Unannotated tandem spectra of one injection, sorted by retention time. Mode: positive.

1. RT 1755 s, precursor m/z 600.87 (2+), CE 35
488.05:100 844.59:100 974.73:90 957.72:85 733.39:83 357.27:65 244.16:61 861.63:60 618.44:41 582.34:37 731.51:32 544.54:28 958.77:24 583.34:24 975.73:20 592.14:20 487.42:19 227.15:18 957.09:17 226.23:17 845.71:16 734.48:15

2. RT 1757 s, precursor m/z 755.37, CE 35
627.35:100 738.51:37 399.23:32 737.70:18 512.23:11 610.38:11 609.49:6 379.43:6 530.41:4 736.83:4 720.45:4 327.22:3 484.36:2 477.36:2 494.37:2 745.74:2 283.16:1 476.38:1 361.34:1

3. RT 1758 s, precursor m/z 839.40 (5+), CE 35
784.23:100 980.01:26 780.68:24 975.52:9 887.91:9 905.69:8 923.45:6 883.54:4 821.43:3 918.95:3 785.24:3 866.18:2 901.18:2 741.56:2 848.38:2 786.23:1 861.63:1 807.23:1 955.87:1 805.40:1 777.02:1 647.33:1

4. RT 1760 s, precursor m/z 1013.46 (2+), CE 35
992.12:100 1528.81:19 729.52:16 983.19:14 995.42:10 521.27:8 996.20:7 994.49:7 927.53:6 799.50:6 730.50:6 1328.60:5 765.06:5 883.48:5 892.20:4 636.23:4 1056.63:4 1441.65:3 1462.84:3 1505.80:3 1199.65:3 1488.77:2

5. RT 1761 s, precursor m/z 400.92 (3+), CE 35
488.06:100 544.57:12 199.15:7 226.99:6 385.06:4 357.30:3 382.19:3 383.18:3 431.49:2 618.38:2 391.47:2 733.49:2 479.16:1 390.58:1 311.25:1

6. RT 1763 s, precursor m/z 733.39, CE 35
377.16:100 716.52:58 262.10:53 244.19:49 490.18:28 245.18:26 359.19:26 715.73:20 357.32:19 462.29:15 472.30:13 342.12:12 226.12:10 698.40:8 360.24:7 234.11:4 473.22:4 318.15:4 619.54:4 587.40:4 714.66:3 445.33:3

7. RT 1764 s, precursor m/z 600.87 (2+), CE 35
487.82:100 733.46:90 957.69:89 974.65:87 844.65:80 861.61:61 357.30:60 244.18:58 618.41:42 731.48:33 544.63:27 583.52:27 582.65:26 975.69:25 958.68:24 488.46:23 227.07:22 226.12:22 845.69:21 843.94:18 956.96:15 591.87:14

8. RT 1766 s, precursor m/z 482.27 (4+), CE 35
524.49:100 431.12:76 556.51:64 597.46:55 842.32:53 598.17:42 518.49:39 561.98:38 425.98:36 544.65:32 406.47:29 357.35:28 420.36:28 244.18:28 411.30:27 472.37:26 619.49:25 726.46:25 785.94:24 519.60:24 473.58:23 834.30:23

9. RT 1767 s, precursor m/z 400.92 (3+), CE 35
488.07:100 544.54:11 199.06:7 227.02:7 385.07:6 383.26:5 382.38:5 357.28:3 391.31:3 479.16:2 431.40:2 392.09:2 384.38:2 618.41:2 390.46:2 733.33:1 311.25:1 373.25:1 488.94:1

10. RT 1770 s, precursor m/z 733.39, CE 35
377.17:100 716.42:62 262.07:52 244.16:52 490.20:29 245.19:27 359.18:22 462.23:19 357.26:18 715.59:18 472.32:13 342.10:12 226.16:12 698.40:8 360.15:8 234.12:5 473.29:5 318.21:4 619.40:4 587.32:3 445.31:3 339.25:2

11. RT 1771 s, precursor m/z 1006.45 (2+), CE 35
985.03:100 985.65:100 976.38:23 1514.89:21 521.44:13 876.74:12 989.29:12 1515.87:12 758.11:10 799.50:10 927.60:8 885.26:7 863.68:7 1056.63:6 1185.65:6 1314.71:6 1474.67:5 636.43:5 986.32:4 1427.81:4 1448.69:3 933.89:3

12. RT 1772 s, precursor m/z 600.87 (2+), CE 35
487.90:100 957.66:79 844.69:70 974.70:69 733.47:61 244.12:51 357.20:50 861.57:46 582.44:39 583.34:38 618.41:33 958.80:28 731.46:26 975.82:22 544.61:21 226.19:20 488.56:19 845.58:19 591.29:18 734.55:17 572.42:17 619.35:15

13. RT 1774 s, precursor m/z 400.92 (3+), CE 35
488.05:100 384.94:15 544.61:12 382.20:10 383.15:9 199.10:7 391.55:6 227.07:6 357.30:4 311.12:3 431.32:3 618.38:2 390.36:2 733.50:2 386.14:2 479.28:2 403.04:2 365.12:2 373.19:2 372.32:1 210.02:1 244.21:1

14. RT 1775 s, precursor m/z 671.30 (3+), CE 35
541.34:100 653.44:85 642.39:48 652.44:38 364.78:37 497.40:33 555.47:31 272.18:25 542.35:24 654.52:24 513.48:21 662.41:20 458.00:18 626.44:17 661.68:16 643.41:16 365.52:15 598.34:14 590.21:13 524.47:10 627.58:10 656.92:10

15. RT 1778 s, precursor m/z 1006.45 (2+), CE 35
985.38:100 976.43:12 1514.87:11 1515.97:6 521.38:5 758.21:5 799.51:4 885.27:4 988.99:4 876.48:4 927.55:3 863.84:3 1474.76:3 1056.67:3 1314.73:3 1185.66:3 636.45:2 989.61:2 1427.80:2 877.11:2 986.29:2 1448.73:2

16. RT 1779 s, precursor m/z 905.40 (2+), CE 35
792.46:100 887.67:61 705.45:38 1000.48:34 1018.53:25 886.99:22 648.40:19 774.39:12 1087.58:10 447.32:9 869.48:7 1144.55:6 670.43:6 982.50:6 888.81:5 1162.64:5 1105.51:5 631.51:4 860.54:4 870.38:4 882.81:4 1345.70:4

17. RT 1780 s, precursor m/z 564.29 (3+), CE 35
736.49:100 368.82:52 526.24:34 955.56:25 464.45:25 737.49:22 540.42:22 491.46:19 552.90:18 543.60:17 617.16:14 469.50:14 856.54:14 403.34:12 270.69:12 545.48:11 478.48:11 455.51:11 681.25:10 546.30:10 956.54:9 744.99:9

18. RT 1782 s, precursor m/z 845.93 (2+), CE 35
736.52:100 955.62:58 788.74:48 835.68:28 827.51:25 1085.81:21 948.71:20 828.44:20 956.60:12 737.52:12 809.44:11 1516.83:10 743.53:10 856.50:10 938.66:8 1086.93:7 540.44:7 836.68:7 1232.83:6 817.69:6 779.83:6 825.70:6

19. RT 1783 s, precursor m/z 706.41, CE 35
689.26:100 688.45:81 617.35:80 495.09:74 489.26:46 376.21:38 687.58:33 545.26:33 529.30:28 571.23:25 497.16:25 696.63:24 671.60:17 600.48:16 263.09:15 690.38:15 461.33:14 493.15:14 334.03:14 647.14:13 599.40:13 496.17:13

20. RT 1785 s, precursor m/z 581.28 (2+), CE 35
876.57:100 747.59:38 488.33:35 975.63:24 940.41:23 390.27:21 772.43:18 519.37:17 958.38:14 286.12:12 204.13:11 643.30:10 632.50:9 415.29:8 187.09:6 859.45:5 1015.67:5 858.65:4 241.24:4 563.43:4 811.32:4 754.45:4

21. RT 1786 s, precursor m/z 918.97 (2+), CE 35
658.59:100 1102.63:87 1179.55:81 901.38:69 1476.72:61 361.28:47 1459.71:38 1015.59:34 1458.69:34 1477.83:33 1173.73:30 1361.83:30 900.45:26 1103.78:25 1690.92:24 786.54:22 1274.77:21 735.37:21 1161.64:21 659.63:19 1162.62:19 1180.56:17

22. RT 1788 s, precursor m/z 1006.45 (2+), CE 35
985.13:100 1514.85:16 976.16:12 521.40:7 988.99:6 757.90:5 799.53:5 876.50:5 1474.71:4 1185.65:4 1314.70:4 1056.58:4 927.67:4 885.12:3 985.80:3 863.57:3 636.53:2 1491.82:2 1448.74:2 1427.74:2 455.33:1 663.24:1

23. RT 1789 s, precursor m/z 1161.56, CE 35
1046.68:100 1143.66:93 1144.65:73 698.27:56 632.44:53 940.47:39 841.48:36 454.24:33 747.54:32 390.26:29 811.40:27 859.54:27 772.45:26 643.36:23 583.27:20 876.54:18 519.44:18 355.11:16 1125.62:16 754.35:15 712.49:13 975.61:13

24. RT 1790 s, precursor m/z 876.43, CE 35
858.52:100 632.45:39 390.30:12 655.29:7 526.17:7 413.20:7 840.46:7 637.29:5 747.48:4 469.11:4 673.41:4 556.25:4 303.30:3 538.25:3 519.40:3 712.40:3 412.46:2 396.16:2 627.29:2 498.07:2 340.08:2 541.32:2

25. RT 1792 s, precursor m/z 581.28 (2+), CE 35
876.49:100 488.33:35 747.54:35 975.64:24 390.37:23 940.44:21 772.41:17 519.37:15 286.12:13 958.53:12 204.10:11 643.46:9 632.47:9 415.16:7 858.58:6 187.21:6 241.19:5 754.31:4 1015.49:4 811.28:4 859.58:4 563.40:4

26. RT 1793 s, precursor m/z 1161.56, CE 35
1046.73:100 1143.78:85 1144.69:83 698.18:68 632.48:59 454.10:46 940.45:46 841.45:41 747.45:33 390.35:33 811.41:32 859.45:29 772.39:28 643.42:27 583.12:26 712.20:22 355.13:19 876.54:18 1125.67:18 754.35:17 519.40:16 922.48:14

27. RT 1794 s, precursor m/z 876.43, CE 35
858.55:100 632.46:41 390.29:12 655.31:7 526.17:6 413.22:6 840.59:5 637.25:5 469.13:4 747.45:4 556.29:4 673.50:4 519.34:3 538.25:3 303.27:3 712.40:3 627.28:3 358.23:3 412.60:2 524.31:2 541.33:2 609.23:2

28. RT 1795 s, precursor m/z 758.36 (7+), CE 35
719.09:100 838.68:53 901.02:31 747.89:16 897.20:14 716.55:11 835.71:10 900.22:10 513.38:8 903.63:7 798.32:6 794.89:6 718.48:5 721.77:5 712.05:5 740.45:4 770.04:4 818.43:4 997.66:3 800.97:3 712.66:3 720.09:3

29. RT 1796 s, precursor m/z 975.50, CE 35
632.48:100 957.66:83 747.49:69 512.29:61 390.26:54 754.48:46 655.44:37 939.50:35 625.43:35 772.38:32 673.46:31 526.39:26 344.18:19 956.76:17 731.60:16 519.36:16 586.30:14 640.49:14 544.37:13 397.12:13 736.36:12 358.18:12

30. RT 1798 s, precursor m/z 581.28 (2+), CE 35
876.56:100 488.34:35 747.51:33 940.37:23 975.66:23 390.33:20 519.35:17 772.55:13 958.47:12 286.19:11 204.14:10 643.35:9 632.41:9 415.30:6 187.15:6 858.56:6 1015.56:5 241.18:5 859.49:4 563.40:4 625.27:4 754.37:4

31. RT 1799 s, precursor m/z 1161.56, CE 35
1046.64:100 1143.66:85 1144.68:73 698.23:63 632.44:47 940.41:39 841.41:38 454.14:36 747.46:29 811.32:28 390.26:27 772.47:25 859.46:23 643.44:23 1125.64:19 519.32:18 712.30:17 583.32:17 354.99:17 876.48:15 922.46:14 975.55:12

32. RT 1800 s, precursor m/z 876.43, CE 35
858.51:100 632.45:39 390.33:11 413.31:7 655.48:7 526.14:6 840.47:6 637.29:5 747.49:4 673.38:4 469.13:3 556.37:3 538.34:3 303.34:3 519.34:3 627.39:2 712.35:2 396.13:2 614.45:2 542.29:2 358.33:2 524.28:2

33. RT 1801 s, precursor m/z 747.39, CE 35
632.50:100 390.29:68 729.54:55 427.10:54 730.54:53 526.25:50 303.21:23 519.37:23 397.11:22 498.24:21 501.48:16 445.29:16 403.28:16 728.83:16 711.45:14 502.26:14 583.29:12 358.20:12 412.29:11 544.27:11 474.14:10 481.40:10

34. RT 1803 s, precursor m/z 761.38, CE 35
405.16:100 244.19:88 387.19:78 743.49:55 404.37:34 357.31:26 742.51:22 518.17:21 226.20:19 403.17:15 744.56:15 490.24:14 751.71:13 472.33:11 388.18:11 290.14:10 270.29:9 263.19:9 262.04:9 359.29:9 500.41:7 360.14:7

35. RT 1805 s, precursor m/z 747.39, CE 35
632.43:100 729.59:71 390.19:63 526.21:53 730.50:52 427.15:50 403.24:21 519.28:20 303.26:19 711.51:18 498.35:18 583.40:17 445.18:17 502.23:15 501.48:14 397.25:13 728.78:12 229.00:12 601.26:11 358.22:10 412.37:9 544.25:9

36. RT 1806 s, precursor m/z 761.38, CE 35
244.11:100 405.23:98 743.47:86 387.14:84 404.40:36 357.22:25 518.30:24 742.33:22 489.96:22 226.15:22 403.12:17 744.55:17 751.73:13 500.37:11 289.95:11 388.14:9 472.44:9 272.07:8 263.11:8 454.19:8 262.04:7 517.48:7

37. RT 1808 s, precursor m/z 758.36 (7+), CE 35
719.09:100 740.33:64 838.76:64 900.89:35 741.40:35 747.94:22 403.19:18 497.38:17 799.51:13 897.07:13 722.17:12 496.28:12 835.70:12 742.46:11 479.36:11 798.38:11 630.44:9 749.11:9 712.32:9 723.40:9 644.32:9 720.05:8

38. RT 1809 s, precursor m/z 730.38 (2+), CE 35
876.50:100 1161.62:81 645.58:74 1046.61:66 975.56:66 712.46:56 713.32:55 584.53:46 658.51:44 632.48:38 674.01:38 1070.66:36 414.39:36 1256.69:34 828.48:32 390.21:31 747.48:31 711.48:30 721.56:21 720.82:19 485.41:18 519.39:15

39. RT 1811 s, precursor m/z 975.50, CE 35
957.71:100 632.48:97 747.51:55 754.40:50 512.28:49 956.88:46 390.36:45 625.40:41 772.51:37 655.27:35 526.17:34 519.35:25 731.60:24 939.52:23 586.33:22 511.58:20 673.41:20 637.28:16 811.20:16 730.97:15 413.23:15 732.61:15

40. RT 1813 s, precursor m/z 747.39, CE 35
632.48:100 729.50:64 390.30:60 730.53:56 526.26:46 427.22:46 519.43:23 397.14:21 403.13:19 498.14:18 711.50:14 303.20:14 501.60:14 583.32:14 445.15:14 728.55:13 502.41:13 358.34:12 243.14:11 412.29:10 516.17:10 389.35:10

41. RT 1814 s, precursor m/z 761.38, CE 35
244.12:100 405.20:99 387.18:88 743.38:75 404.44:38 357.29:28 518.10:26 226.20:26 744.38:24 403.14:19 742.40:18 472.17:16 490.12:16 751.73:15 359.34:14 388.11:13 500.31:11 261.97:10 270.14:9 360.13:8 726.34:8 245.08:7

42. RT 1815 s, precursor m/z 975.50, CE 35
957.57:100 632.47:75 747.56:67 512.24:48 390.33:43 625.37:37 754.40:35 731.52:34 655.18:28 526.17:24 673.28:24 939.58:20 519.39:19 772.55:19 828.46:18 956.63:18 811.34:14 344.31:14 732.49:13 413.22:12 637.32:11 586.34:11

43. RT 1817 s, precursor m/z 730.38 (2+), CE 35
876.52:100 645.57:69 1161.67:66 975.56:57 1046.68:52 712.36:49 584.45:46 632.41:41 721.30:39 673.99:33 713.34:32 828.52:32 1070.65:30 1256.83:27 711.34:26 747.52:24 414.30:23 658.52:22 390.27:18 485.40:18 636.75:17 396.30:12

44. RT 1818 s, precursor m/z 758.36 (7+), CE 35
630.38:100 741.37:66 731.45:45 740.32:38 742.47:26 602.54:18 714.39:18 612.31:16 723.40:13 718.97:13 715.29:13 671.50:11 724.45:11 501.26:10 749.08:9 496.23:9 713.35:9 736.08:8 478.38:8 643.45:8 403.32:8 601.93:8

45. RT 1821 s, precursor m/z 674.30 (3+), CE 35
653.46:100 874.54:17 735.45:16 606.45:16 542.73:13 460.54:13 1102.60:11 647.40:9 1173.66:8 652.85:8 574.48:7 848.53:7 469.33:6 875.58:6 777.18:5 850.67:5 428.57:5 1103.69:5 551.99:5 736.51:5 759.43:5 303.82:4

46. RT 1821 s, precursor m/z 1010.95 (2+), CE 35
979.37:100 1102.63:14 874.53:10 919.60:8 855.59:6 1103.68:5 970.78:5 970.11:5 1415.80:4 1147.68:4 1083.73:4 993.92:3 875.49:3 856.64:3 920.60:2 542.37:2 1148.76:2 606.39:2 1416.84:2 992.97:2 759.48:2 1084.75:2

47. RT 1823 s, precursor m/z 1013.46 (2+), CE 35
992.39:100 983.44:11 1528.89:10 1529.88:7 521.34:6 765.20:5 799.47:5 927.70:4 995.82:4 981.24:4 883.54:3 870.77:3 1328.72:3 996.62:3 1488.81:3 636.36:2 891.98:2 993.23:2 1441.79:2 1329.76:2 980.33:2 1199.63:2

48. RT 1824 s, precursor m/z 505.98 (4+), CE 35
631.90:100 497.25:88 696.68:71 574.58:67 632.60:67 517.86:65 488.35:59 460.54:43 518.53:37 437.94:35 494.44:32 380.34:24 359.26:23 492.81:22 630.35:22 371.39:21 687.64:19 487.48:19 485.62:18 424.96:16 362.40:16 244.14:15

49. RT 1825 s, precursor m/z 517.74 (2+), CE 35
486.00:100 606.42:46 509.11:44 460.49:43 424.97:37 735.47:31 469.30:13 359.34:11 607.40:11 736.54:10 303.79:10 477.52:9 428.54:9 542.39:8 500.31:8 322.24:7 392.80:6 499.26:6 671.41:5 509.90:5 187.01:5 566.34:5

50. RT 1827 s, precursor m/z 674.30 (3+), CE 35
653.41:100 874.49:18 735.43:17 606.41:16 542.51:14 1102.60:12 574.60:11 460.40:9 1173.64:8 647.28:7 875.52:7 777.24:7 848.51:7 1103.70:6 850.67:6 551.94:6 587.55:6 662.97:5 428.55:5 469.29:5 303.72:5 736.48:5

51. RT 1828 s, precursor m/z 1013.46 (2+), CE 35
992.42:100 983.38:12 1528.85:12 991.78:7 996.35:7 1529.84:7 521.35:6 981.10:6 765.23:6 927.69:5 883.75:5 892.19:5 799.49:5 1328.77:4 870.77:4 636.38:3 980.25:2 1489.77:2 995.39:2 1441.92:2 1462.73:2 1056.59:2

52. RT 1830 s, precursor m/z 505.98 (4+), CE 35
632.06:100 488.31:82 696.69:59 518.01:58 497.30:55 574.62:46 487.36:33 437.85:26 494.40:25 359.20:25 460.54:22 489.25:19 470.22:18 492.80:17 630.34:16 442.25:14 380.44:13 341.26:12 373.34:12 306.65:12 244.19:12 485.27:11

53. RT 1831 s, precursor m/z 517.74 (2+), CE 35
486.02:100 509.26:44 606.43:42 425.01:35 460.29:34 735.48:31 499.29:21 500.25:20 508.35:14 359.39:12 460.91:12 477.08:11 428.28:10 469.44:10 542.28:10 607.47:9 187.08:7 736.50:7 392.76:7 322.18:7 303.85:6 243.15:6

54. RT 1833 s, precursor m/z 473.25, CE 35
455.32:100 244.17:95 456.25:50 357.31:37 438.27:33 454.48:23 211.20:22 226.12:21 228.14:18 340.20:15 245.17:10 358.25:10 178.09:9 329.26:8 420.26:7 464.12:6 385.28:6 227.12:6 437.10:6 421.34:6 323.34:6 258.11:6

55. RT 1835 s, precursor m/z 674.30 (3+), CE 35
653.23:100 874.47:21 735.41:20 606.39:20 542.50:17 1102.62:15 460.41:14 574.53:12 1173.62:11 647.27:10 848.50:10 552.08:8 655.35:8 777.12:6 759.38:6 469.16:6 1034.62:6 303.76:5 630.28:5 587.52:5 405.40:5 919.57:5

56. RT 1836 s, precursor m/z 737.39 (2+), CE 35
890.55:100 672.42:79 1175.66:76 719.57:70 989.66:68 718.53:60 652.49:59 1060.66:56 584.41:45 646.43:40 1270.71:34 761.55:29 828.51:28 727.84:27 680.90:25 617.20:25 728.65:25 1084.75:24 673.46:24 713.39:24 414.31:22 720.42:21

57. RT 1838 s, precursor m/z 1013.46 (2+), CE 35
992.34:100 1528.89:11 983.40:11 996.36:7 521.30:7 1529.95:6 765.16:5 799.49:5 891.86:5 927.62:4 883.82:4 995.42:4 981.07:3 870.45:3 993.23:3 636.35:3 1488.81:3 1328.88:3 980.15:2 892.70:2 981.78:2 998.87:2

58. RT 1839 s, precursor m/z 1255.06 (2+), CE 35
1649.86:100 1233.76:73 1534.89:71 860.47:70 975.48:43 1224.78:25 1650.93:24 1058.16:23 1933.02:22 1237.74:22 1236.75:18 1377.81:17 1632.86:17 1181.58:17 1226.94:16 1067.13:14 1606.88:13 1234.47:13 1067.79:9 1036.56:9 939.85:9 577.45:8

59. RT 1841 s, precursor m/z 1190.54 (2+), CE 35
1649.93:100 1169.46:89 731.41:62 1534.82:42 1058.44:37 846.50:28 1650.98:27 1249.77:23 1932.98:20 1067.11:19 1160.25:18 1124.34:17 1377.75:16 1633.01:14 1173.24:13 1131.68:12 1095.81:12 1535.95:11 1063.74:11 1174.03:10 1933.90:10 1172.48:9

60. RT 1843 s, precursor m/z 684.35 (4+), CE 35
666.20:100 667.17:98 612.08:74 674.90:53 626.56:38 631.40:33 675.70:33 672.95:31 650.24:30 724.48:29 648.02:27 781.03:25 649.13:25 558.35:21 659.86:21 672.13:21 728.61:20 644.50:19 653.52:18 670.97:18 623.90:17 656.58:16

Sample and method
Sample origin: Homo sapiens
Mass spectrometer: Thermo LTQ XL
Run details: treatment: exercise on treadmill; fraction: gel slice J; material: sweat; method: gel loaded with 2ug_Protein; chromatography: Reversed phase; Easy-Spray PepMap 50µm x 150µm, 100Å, 2µm
Dataset: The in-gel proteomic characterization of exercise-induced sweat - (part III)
